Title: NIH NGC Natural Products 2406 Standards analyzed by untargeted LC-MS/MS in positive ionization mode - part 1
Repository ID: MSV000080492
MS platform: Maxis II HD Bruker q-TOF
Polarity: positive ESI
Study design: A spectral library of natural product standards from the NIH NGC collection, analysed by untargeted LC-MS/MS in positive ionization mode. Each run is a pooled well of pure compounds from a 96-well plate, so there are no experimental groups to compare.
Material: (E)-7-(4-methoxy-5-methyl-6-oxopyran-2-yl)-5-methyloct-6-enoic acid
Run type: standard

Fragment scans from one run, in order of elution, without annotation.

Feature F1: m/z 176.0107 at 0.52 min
79.975: I = 9.4 | 86.003: I = 27.7 | 86.991: I = 15.9 | 87.995: I = 4.8 | 92.046: I = 8.1 | 95.011: I = 100.0 | 96.998: I = 10.9 | 104.016: I = 43.6 | 104.991: I = 6.4 | 109.986: I = 8.2 | 116.007: I = 68.5 | 118.993: I = 15.4 | 121.971: I = 7.0 | 125.014: I = 26.0 | 146.006: I = 21.4

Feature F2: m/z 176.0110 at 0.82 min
76.991: I = 4.7 | 77.991: I = 6.1 | 86.006: I = 12.6 | 86.111: I = 11.8 | 95.011: I = 100.0 | 96.004: I = 16.6 | 97.004: I = 7.5 | 99.007: I = 8.9 | 100.019: I = 9.2 | 100.075: I = 8.0 | 102.953: I = 7.9 | 104.017: I = 17.7 | 116.007: I = 24.7 | 118.991: I = 7.6 | 125.011: I = 7.1 | 137.927: I = 5.4

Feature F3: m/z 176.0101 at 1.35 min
77.988: I = 7.4 | 86.003: I = 15.8 | 95.009: I = 100.0 | 95.999: I = 10.9 | 97.006: I = 5.4 | 104.014: I = 29.4 | 116.006: I = 19.7 | 125.008: I = 4.3 | 146.007: I = 8.9

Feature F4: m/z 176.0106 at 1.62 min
86.003: I = 7.2 | 86.993: I = 9.7 | 95.009: I = 100.0 | 96.000: I = 28.0 | 104.014: I = 51.8 | 109.986: I = 3.7 | 116.007: I = 33.7

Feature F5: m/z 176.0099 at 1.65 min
86.003: I = 23.5 | 87.930: I = 7.4 | 87.999: I = 10.8 | 94.899: I = 9.0 | 95.010: I = 100.0 | 95.998: I = 22.4 | 96.062: I = 9.5 | 96.946: I = 6.1 | 97.998: I = 13.8 | 104.013: I = 45.4 | 106.000: I = 5.5 | 108.995: I = 13.6 | 115.915: I = 7.6 | 116.006: I = 75.1 | 125.011: I = 19.9

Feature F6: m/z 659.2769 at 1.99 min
79.023: I = 9.1 | 85.030: I = 13.9 | 121.103: I = 9.8 | 145.104: I = 16.0 | 151.043: I = 18.0 | 159.078: I = 11.3 | 169.101: I = 9.3 | 181.098: I = 18.9 | 183.119: I = 18.7 | 194.110: I = 9.8 | 211.110: I = 16.6 | 213.125: I = 12.4 | 227.144: I = 10.5 | 241.123: I = 13.8 | 347.161: I = 19.5 | 365.178: I = 30.0 | 366.182: I = 15.7 | 383.185: I = 40.2 | 401.195: I = 39.9 | 419.206: I = 87.1 | 581.262: I = 100.0 | 582.267: I = 12.3

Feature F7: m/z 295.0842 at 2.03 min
79.059: I = 7.9 | 82.044: I = 7.0 | 84.082: I = 5.9 | 95.046: I = 10.9 | 95.087: I = 5.2 | 110.033: I = 16.3 | 115.056: I = 6.3 | 125.056: I = 9.0 | 130.038: I = 5.5 | 131.048: I = 8.4 | 138.030: I = 69.2 | 139.036: I = 8.0 | 143.046: I = 6.6 | 145.071: I = 7.5 | 153.055: I = 100.0 | 154.059: I = 21.6 | 160.053: I = 6.4 | 162.031: I = 5.5 | 167.036: I = 7.4 | 175.064: I = 6.8 | 187.044: I = 11.2 | 249.080: I = 5.6

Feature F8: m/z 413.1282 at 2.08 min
79.020: I = 22.4 | 153.072: I = 3.4 | 183.082: I = 2.0 | 197.061: I = 17.7 | 211.075: I = 9.4 | 214.060: I = 4.2 | 225.052: I = 14.6 | 226.061: I = 12.2 | 229.083: I = 2.2 | 239.070: I = 10.8 | 240.074: I = 2.3 | 242.059: I = 23.0 | 243.064: I = 11.2 | 257.081: I = 100.0 | 258.083: I = 8.4 | 275.092: I = 25.2 | 276.093: I = 2.2 | 285.080: I = 5.1 | 317.101: I = 6.5 | 335.113: I = 4.8

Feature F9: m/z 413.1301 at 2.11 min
79.022: I = 48.2 | 150.064: I = 4.8 | 169.072: I = 4.3 | 172.038: I = 4.7 | 175.073: I = 4.0 | 181.068: I = 6.5 | 197.058: I = 13.6 | 198.059: I = 5.4 | 211.083: I = 7.8 | 214.061: I = 7.0 | 221.094: I = 5.2 | 225.059: I = 21.2 | 226.063: I = 9.5 | 239.064: I = 10.1 | 242.056: I = 21.7 | 243.066: I = 11.8 | 257.082: I = 100.0 | 258.086: I = 13.2 | 275.091: I = 40.6 | 303.078: I = 13.7 | 317.104: I = 5.4 | 335.125: I = 8.5

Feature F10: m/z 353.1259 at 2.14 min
75.047: I = 12.4 | 83.051: I = 12.7 | 95.052: I = 12.1 | 113.059: I = 15.1 | 138.032: I = 50.8 | 147.041: I = 20.9 | 153.055: I = 100.0 | 155.068: I = 16.3 | 157.051: I = 43.3 | 165.055: I = 15.4 | 167.033: I = 12.6 | 169.042: I = 13.0 | 178.025: I = 13.1 | 179.073: I = 17.9 | 183.064: I = 15.5 | 185.058: I = 12.4 | 197.059: I = 15.1 | 227.075: I = 14.3 | 239.067: I = 13.7 | 257.082: I = 13.7 | 335.111: I = 51.5 | 336.112: I = 13.7

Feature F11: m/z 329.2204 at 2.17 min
85.065: I = 4.7 | 88.025: I = 5.6 | 95.085: I = 7.6 | 98.062: I = 5.0 | 114.113: I = 4.6 | 123.006: I = 4.4 | 127.111: I = 10.2 | 130.095: I = 8.9 | 137.063: I = 6.8 | 137.096: I = 4.4 | 153.103: I = 4.4 | 155.105: I = 18.6 | 156.116: I = 7.8 | 158.093: I = 19.8 | 175.121: I = 17.1 | 176.115: I = 8.4 | 189.011: I = 5.6 | 195.073: I = 5.1 | 206.025: I = 5.4 | 252.157: I = 5.1 | 312.207: I = 7.5 | 329.221: I = 100.0

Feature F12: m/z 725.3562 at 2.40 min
107.051: I = 9.8 | 123.044: I = 49.2 | 124.050: I = 5.3 | 133.069: I = 6.1 | 149.062: I = 23.3 | 159.084: I = 8.9 | 162.065: I = 4.4 | 163.076: I = 12.7 | 167.071: I = 100.0 | 168.069: I = 3.5 | 177.091: I = 7.2 | 187.115: I = 5.1 | 189.093: I = 4.0 | 193.084: I = 21.3 | 203.105: I = 4.7 | 207.104: I = 9.5 | 297.150: I = 6.1 | 357.168: I = 25.0 | 358.180: I = 3.8 | 374.091: I = 3.8 | 375.178: I = 9.9 | 393.196: I = 3.9

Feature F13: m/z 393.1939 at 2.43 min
106.043: I = 11.8 | 107.053: I = 7.6 | 122.032: I = 7.7 | 123.045: I = 64.6 | 124.054: I = 7.2 | 129.070: I = 9.5 | 131.052: I = 17.3 | 131.084: I = 16.6 | 143.095: I = 10.7 | 145.069: I = 10.6 | 147.083: I = 7.4 | 149.056: I = 20.8 | 150.023: I = 10.1 | 154.062: I = 8.9 | 161.064: I = 16.4 | 167.069: I = 100.0 | 177.091: I = 7.0 | 193.048: I = 7.0 | 207.097: I = 8.2 | 208.103: I = 7.8 | 241.118: I = 9.4 | 269.272: I = 6.8

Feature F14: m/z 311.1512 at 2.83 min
83.050: I = 45.8 | 105.043: I = 15.9 | 109.066: I = 13.1 | 111.081: I = 13.5 | 123.080: I = 13.0 | 137.059: I = 18.4 | 139.040: I = 100.0 | 139.076: I = 24.2 | 141.056: I = 13.9 | 147.081: I = 11.7 | 151.076: I = 21.5 | 167.071: I = 46.5 | 168.080: I = 11.3 | 169.087: I = 43.1 | 197.082: I = 68.0 | 205.125: I = 11.6 | 209.118: I = 41.5 | 237.116: I = 19.8 | 237.149: I = 85.4 | 247.134: I = 16.2 | 265.148: I = 14.6 | 293.142: I = 23.1

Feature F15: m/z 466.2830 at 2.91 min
86.098: I = 33.7 | 93.070: I = 32.2 | 107.085: I = 45.3 | 119.087: I = 64.0 | 121.093: I = 35.9 | 123.082: I = 30.0 | 133.099: I = 27.3 | 147.118: I = 27.2 | 157.104: I = 32.6 | 160.077: I = 44.6 | 162.091: I = 26.9 | 174.090: I = 48.5 | 183.118: I = 28.2 | 192.141: I = 31.8 | 199.102: I = 33.2 | 236.161: I = 25.3 | 362.214: I = 30.2 | 380.228: I = 31.1 | 398.226: I = 26.9 | 430.258: I = 26.8 | 431.273: I = 25.3 | 448.270: I = 100.0

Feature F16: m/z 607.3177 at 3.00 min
86.098: I = 7.3 | 120.081: I = 23.8 | 126.090: I = 9.1 | 144.103: I = 44.1 | 211.144: I = 9.6 | 233.163: I = 14.7 | 241.156: I = 68.6 | 242.158: I = 10.6 | 261.160: I = 5.7 | 269.151: I = 58.0 | 270.151: I = 6.2 | 291.177: I = 6.1 | 319.162: I = 6.1 | 358.212: I = 6.5 | 382.240: I = 7.7 | 387.229: I = 4.9 | 416.216: I = 31.2 | 417.226: I = 7.5 | 501.305: I = 26.7 | 502.313: I = 7.0 | 529.302: I = 100.0 | 530.307: I = 25.5

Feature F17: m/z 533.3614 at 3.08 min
86.095: I = 4.5 | 95.087: I = 3.3 | 107.085: I = 3.8 | 119.090: I = 2.8 | 121.067: I = 2.6 | 128.069: I = 3.7 | 150.094: I = 2.8 | 162.118: I = 2.5 | 168.103: I = 7.7 | 170.119: I = 3.7 | 173.131: I = 2.6 | 185.132: I = 4.6 | 186.113: I = 2.9 | 187.147: I = 2.7 | 203.145: I = 4.0 | 218.154: I = 2.6 | 232.167: I = 5.3 | 272.195: I = 3.2 | 298.214: I = 5.6 | 316.228: I = 14.7 | 515.339: I = 4.0 | 533.359: I = 100.0

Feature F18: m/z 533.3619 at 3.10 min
145.096: I = 5.0 | 147.080: I = 5.0 | 147.111: I = 5.3 | 159.113: I = 6.0 | 168.102: I = 5.3 | 170.118: I = 5.0 | 177.131: I = 3.5 | 185.132: I = 4.3 | 208.165: I = 4.7 | 228.174: I = 3.3 | 229.184: I = 3.6 | 232.166: I = 4.1 | 240.037: I = 3.7 | 260.194: I = 5.6 | 316.221: I = 12.2 | 346.742: I = 3.7 | 378.284: I = 3.4 | 404.269: I = 4.0 | 435.338: I = 4.7 | 497.330: I = 3.7 | 515.354: I = 4.3 | 533.358: I = 100.0

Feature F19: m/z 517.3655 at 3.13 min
86.093: I = 3.4 | 100.075: I = 5.2 | 107.086: I = 6.8 | 123.079: I = 3.9 | 133.103: I = 5.1 | 135.118: I = 2.8 | 138.091: I = 5.3 | 140.108: I = 3.9 | 152.107: I = 7.3 | 166.088: I = 16.8 | 196.125: I = 2.7 | 206.120: I = 4.6 | 211.141: I = 3.1 | 218.153: I = 3.5 | 246.146: I = 6.2 | 359.267: I = 4.6 | 399.307: I = 4.3 | 437.351: I = 4.5 | 471.319: I = 3.5 | 499.350: I = 12.2 | 500.351: I = 3.0 | 517.363: I = 100.0

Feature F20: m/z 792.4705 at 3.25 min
166.086: I = 21.2 | 167.087: I = 7.5 | 175.147: I = 5.9 | 187.076: I = 7.3 | 201.090: I = 7.5 | 215.143: I = 6.0 | 222.113: I = 5.7 | 243.139: I = 9.0 | 271.135: I = 11.8 | 283.132: I = 24.6 | 322.158: I = 8.2 | 336.226: I = 7.3 | 339.195: I = 100.0 | 340.200: I = 11.5 | 354.241: I = 11.6 | 357.204: I = 45.8 | 358.210: I = 23.5 | 382.236: I = 33.6 | 400.250: I = 17.1 | 401.246: I = 8.3 | 418.256: I = 13.6 | 419.274: I = 6.6

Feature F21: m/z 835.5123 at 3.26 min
86.098: I = 13.2 | 119.088: I = 14.7 | 138.091: I = 16.4 | 166.087: I = 69.4 | 183.117: I = 12.5 | 196.096: I = 13.7 | 206.118: I = 15.5 | 251.145: I = 24.9 | 269.150: I = 13.6 | 322.166: I = 15.9 | 336.232: I = 18.4 | 354.243: I = 56.0 | 355.247: I = 17.9 | 364.227: I = 38.1 | 365.233: I = 15.8 | 372.253: I = 18.1 | 382.236: I = 100.0 | 383.243: I = 14.2 | 384.256: I = 13.8 | 400.248: I = 98.2 | 401.255: I = 16.1 | 418.259: I = 63.7

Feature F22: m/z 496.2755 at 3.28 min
96.045: I = 27.6 | 129.070: I = 20.4 | 133.099: I = 30.5 | 135.078: I = 25.7 | 138.094: I = 25.9 | 157.104: I = 28.1 | 159.077: I = 27.2 | 160.075: I = 20.1 | 166.087: I = 54.0 | 183.116: I = 21.6 | 225.124: I = 31.4 | 226.111: I = 29.7 | 249.125: I = 29.1 | 269.155: I = 20.5 | 336.229: I = 26.9 | 354.242: I = 47.5 | 357.223: I = 20.5 | 364.231: I = 23.0 | 382.238: I = 100.0 | 400.253: I = 71.5 | 401.255: I = 24.3 | 418.255: I = 76.1

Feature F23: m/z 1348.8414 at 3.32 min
86.098: I = 7.5 | 121.063: I = 3.8 | 149.062: I = 3.7 | 167.071: I = 8.2 | 175.150: I = 3.7 | 181.088: I = 4.0 | 199.099: I = 5.5 | 218.152: I = 3.9 | 220.170: I = 7.9 | 232.169: I = 9.2 | 234.183: I = 12.3 | 316.224: I = 12.7 | 364.229: I = 5.0 | 382.236: I = 16.5 | 383.244: I = 5.7 | 400.249: I = 6.8 | 401.252: I = 3.3 | 414.265: I = 14.7 | 432.275: I = 54.8 | 433.274: I = 10.3 | 450.284: I = 100.0 | 451.288: I = 21.7

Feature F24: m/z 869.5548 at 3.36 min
86.096: I = 10.9 | 121.064: I = 14.2 | 178.083: I = 13.3 | 206.153: I = 9.8 | 218.155: I = 9.2 | 220.169: I = 16.5 | 316.225: I = 13.0 | 364.227: I = 10.6 | 382.233: I = 11.2 | 400.251: I = 29.9 | 401.254: I = 20.3 | 402.262: I = 22.7 | 418.255: I = 10.0 | 419.261: I = 25.1 | 420.274: I = 26.3 | 432.274: I = 31.8 | 433.276: I = 22.6 | 434.282: I = 10.2 | 440.239: I = 100.0 | 441.249: I = 11.4 | 450.285: I = 59.6 | 451.288: I = 28.5

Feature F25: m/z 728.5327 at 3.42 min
91.055: I = 1.1 | 95.088: I = 1.3 | 97.063: I = 2.4 | 99.080: I = 6.9 | 125.059: I = 4.3 | 126.129: I = 1.7 | 128.144: I = 7.0 | 129.149: I = 2.6 | 130.124: I = 1.7 | 143.070: I = 2.1 | 144.138: I = 28.7 | 145.142: I = 3.2 | 171.099: I = 1.1 | 440.339: I = 6.4 | 441.347: I = 1.0 | 610.432: I = 2.2 | 611.426: I = 1.6 | 612.416: I = 1.4 | 628.441: I = 9.3 | 629.448: I = 3.8 | 710.516: I = 2.1 | 728.527: I = 100.0

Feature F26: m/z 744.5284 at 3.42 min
84.082: I = 1.4 | 93.067: I = 1.6 | 99.078: I = 1.4 | 121.103: I = 2.6 | 125.057: I = 2.4 | 128.146: I = 2.0 | 143.072: I = 5.7 | 144.139: I = 30.6 | 159.111: I = 1.6 | 183.101: I = 3.0 | 305.871: I = 1.3 | 340.307: I = 1.2 | 440.332: I = 2.7 | 441.337: I = 1.6 | 626.437: I = 6.7 | 627.421: I = 2.3 | 644.430: I = 9.9 | 645.437: I = 6.2 | 726.534: I = 2.5 | 727.518: I = 1.7 | 742.395: I = 1.4 | 744.526: I = 100.0

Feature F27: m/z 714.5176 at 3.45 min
81.069: I = 1.1 | 95.085: I = 1.0 | 97.067: I = 1.3 | 107.084: I = 1.0 | 114.128: I = 38.5 | 115.129: I = 2.0 | 121.102: I = 1.1 | 125.061: I = 3.5 | 128.143: I = 2.6 | 169.087: I = 1.4 | 183.101: I = 1.8 | 198.183: I = 1.8 | 268.262: I = 1.4 | 366.338: I = 2.0 | 410.329: I = 7.4 | 411.331: I = 1.2 | 596.412: I = 5.5 | 597.412: I = 1.6 | 614.419: I = 2.5 | 666.493: I = 1.8 | 696.500: I = 1.1 | 714.514: I = 100.0

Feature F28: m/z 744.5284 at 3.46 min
84.083: I = 1.5 | 99.080: I = 3.2 | 119.086: I = 3.0 | 125.060: I = 3.0 | 126.129: I = 2.1 | 128.145: I = 2.3 | 137.097: I = 1.8 | 143.066: I = 2.0 | 144.139: I = 33.6 | 145.143: I = 3.3 | 183.111: I = 1.8 | 331.158: I = 4.1 | 339.188: I = 1.7 | 437.193: I = 12.6 | 438.196: I = 1.8 | 440.339: I = 8.6 | 441.332: I = 2.2 | 626.431: I = 11.2 | 627.429: I = 4.6 | 644.433: I = 8.1 | 645.434: I = 2.7 | 744.525: I = 100.0

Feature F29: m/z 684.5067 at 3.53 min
97.064: I = 1.2 | 111.082: I = 0.8 | 114.128: I = 5.9 | 125.062: I = 1.7 | 128.144: I = 36.8 | 129.146: I = 3.2 | 143.073: I = 1.1 | 149.134: I = 1.3 | 212.199: I = 0.9 | 268.261: I = 0.8 | 291.237: I = 0.9 | 396.311: I = 1.0 | 410.323: I = 3.7 | 411.335: I = 1.1 | 566.407: I = 1.5 | 567.410: I = 0.8 | 584.420: I = 6.6 | 585.422: I = 1.7 | 666.495: I = 3.0 | 667.494: I = 0.8 | 684.504: I = 100.0

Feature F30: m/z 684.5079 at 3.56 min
81.070: I = 1.0 | 91.054: I = 1.1 | 97.065: I = 1.2 | 107.085: I = 1.7 | 114.128: I = 6.7 | 125.060: I = 5.6 | 128.144: I = 42.2 | 129.146: I = 2.7 | 143.069: I = 1.7 | 147.117: I = 1.6 | 149.132: I = 1.4 | 169.086: I = 1.2 | 175.117: I = 1.1 | 212.204: I = 1.7 | 239.163: I = 1.0 | 410.325: I = 4.1 | 411.336: I = 1.6 | 566.400: I = 2.1 | 584.416: I = 6.0 | 585.418: I = 3.3 | 666.496: I = 2.5 | 684.503: I = 100.0
